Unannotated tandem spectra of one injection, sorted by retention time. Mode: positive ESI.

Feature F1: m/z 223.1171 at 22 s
M/Z	Abund
55.0041	360
76.0522	389
149.0590	747
149.0949	411
163.0740	814
163.1107	700
177.0897	999
177.1263	411
195.1005	499
195.1161	739

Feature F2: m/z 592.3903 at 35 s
M/Z	Abund
80.9472	999
82.9443	251
138.9058	152
196.8641	410
198.8609	334
242.8569	337
244.8531	183
254.8220	299
256.8187	324
300.8155	176

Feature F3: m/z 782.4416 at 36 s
M/Z	Abund
80.9472	260
196.8641	229
198.8612	266
254.8226	569
256.8196	999
258.8165	371
314.7778	333
316.7748	184
372.7362	301
374.7324	246

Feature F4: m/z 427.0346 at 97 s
M/Z	Abund
241.1167	34
244.0792	42
257.0760	31
269.1113	698
271.1269	272
283.1274	31
285.1060	56
299.1215	106
300.1293	60
427.0332	999

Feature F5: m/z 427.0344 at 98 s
M/Z	Abund
213.0853	26
241.1166	39
244.0799	34
269.1112	716
271.1268	273
283.1267	32
285.1053	46
299.1216	112
300.1295	51
427.0328	999

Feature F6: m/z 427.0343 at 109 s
M/Z	Abund
213.0858	29
241.1167	32
244.0794	47
269.1113	730
271.1268	282
283.1266	30
285.1060	54
299.1217	113
300.1294	61
427.0330	999

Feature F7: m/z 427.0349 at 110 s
M/Z	Abund
212.0538	23
241.1169	37
244.0801	39
253.1169	24
269.1116	706
271.1272	274
285.1067	46
299.1219	107
300.1297	55
427.0334	999

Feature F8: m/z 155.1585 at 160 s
M/Z	Abund
91.0536	170
92.0598	292
93.0660	14
121.0973	756
155.1582	999

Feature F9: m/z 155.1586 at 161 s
M/Z	Abund
91.0535	162
92.0597	273
93.0659	16
121.0972	699
155.1581	999

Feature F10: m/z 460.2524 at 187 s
M/Z	Abund
89.0588	70
104.1061	58
133.0847	86
328.2094	173
354.2250	40
362.2292	58
380.2404	433
398.2501	98
442.2401	999
460.2558	579

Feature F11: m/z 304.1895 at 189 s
M/Z	Abund
140.0367	15
205.0956	6
258.1103	12
272.0900	6
276.1195	8
285.9686	94
286.1033	12
286.1440	9
286.1776	12
304.1891	999

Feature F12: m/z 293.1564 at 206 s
M/Z	Abund
85.0833	9
105.0328	39
127.1301	16
153.1095	19
171.1199	924
172.1233	64
275.1456	54
293.1560	999

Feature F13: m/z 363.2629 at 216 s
M/Z	Abund
317.1433	9
318.1320	10
345.1386	18
346.1261	26
346.1626	10
363.2619	999

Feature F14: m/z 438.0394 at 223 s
M/Z	Abund
192.1005	141
238.1060	427
248.1267	102
252.1216	596
265.1295	151
266.1371	999
296.1109	301
310.1268	105
311.1345	626
438.0388	142

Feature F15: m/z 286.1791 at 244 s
M/Z	Abund
182.0798	14
222.1121	5
258.1108	10
263.1369	5
268.1140	5
268.1351	7
286.1783	999

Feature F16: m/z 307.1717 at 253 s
M/Z	Abund
85.0832	13
105.0327	13
153.1093	14
185.1353	999
186.1386	72
275.1453	14
307.1714	823

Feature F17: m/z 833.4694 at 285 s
M/Z	Abund
197.8970	5
833.4656	999

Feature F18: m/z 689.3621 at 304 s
M/Z	Abund
156.1018	32
183.9307	39
190.1212	247
209.1652	37
210.1489	61
220.1319	111
248.1262	140
291.2920	25
615.3586	250
689.3607	999

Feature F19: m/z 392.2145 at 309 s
M/Z	Abund
159.1160	6
164.1060	5
354.2407	28
355.2440	12
392.2146	999

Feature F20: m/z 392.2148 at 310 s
M/Z	Abund
143.1170	11
354.2406	28
355.2439	18
392.2145	999

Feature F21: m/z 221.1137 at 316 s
M/Z	Abund
161.0949	12
175.1107	15
179.1051	13
193.1568	10
197.0374	12
201.0323	15
203.1049	16
211.0528	17
215.0477	26
221.1135	999

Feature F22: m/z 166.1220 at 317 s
M/Z	Abund
165.0576	9
165.0690	64
166.0627	599
166.0760	330
166.1214	999

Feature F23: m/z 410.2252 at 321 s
M/Z	Abund
154.0853	12
164.1061	9
208.1321	6
236.1633	5
310.1725	6
372.2515	9
373.2535	6
392.2152	5
410.2254	999

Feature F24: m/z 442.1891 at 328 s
M/Z	Abund
388.2017	103
424.1782	999
442.1870	180

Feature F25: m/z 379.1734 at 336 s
M/Z	Abund
269.1517	54
287.1622	50
297.1454	88
301.1405	50
315.1564	129
319.1528	59
333.1674	137
343.1502	109
361.1614	206
379.1691	999

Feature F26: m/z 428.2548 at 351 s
M/Z	Abund
252.1580	12
288.1345	13
392.2774	68
393.2811	27
428.2537	999

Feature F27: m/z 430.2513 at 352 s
M/Z	Abund
252.1583	10
290.1314	11
392.2774	48
393.2808	30
430.2514	999

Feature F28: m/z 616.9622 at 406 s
M/Z	Abund
86.0958	192
132.0283	63
144.0283	44
150.0389	62
200.0907	624
218.1010	64
245.9522	191
372.8559	999
389.8825	195
457.9442	80

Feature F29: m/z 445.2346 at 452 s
M/Z	Abund
81.0696	464
93.0696	473
107.0851	524
119.0845	654
133.1004	999
145.1008	609
147.1162	447
159.1159	974
317.1719	504
427.2088	544

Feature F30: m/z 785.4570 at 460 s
M/Z	Abund
184.0735	41
671.3974	56
689.4119	124
707.4221	350
708.4236	46
725.4331	938
726.4355	127
767.4414	154
768.4385	31
785.4545	999

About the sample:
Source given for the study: environmental samples
Instrument: LTQ Orbitrap Elite
Material: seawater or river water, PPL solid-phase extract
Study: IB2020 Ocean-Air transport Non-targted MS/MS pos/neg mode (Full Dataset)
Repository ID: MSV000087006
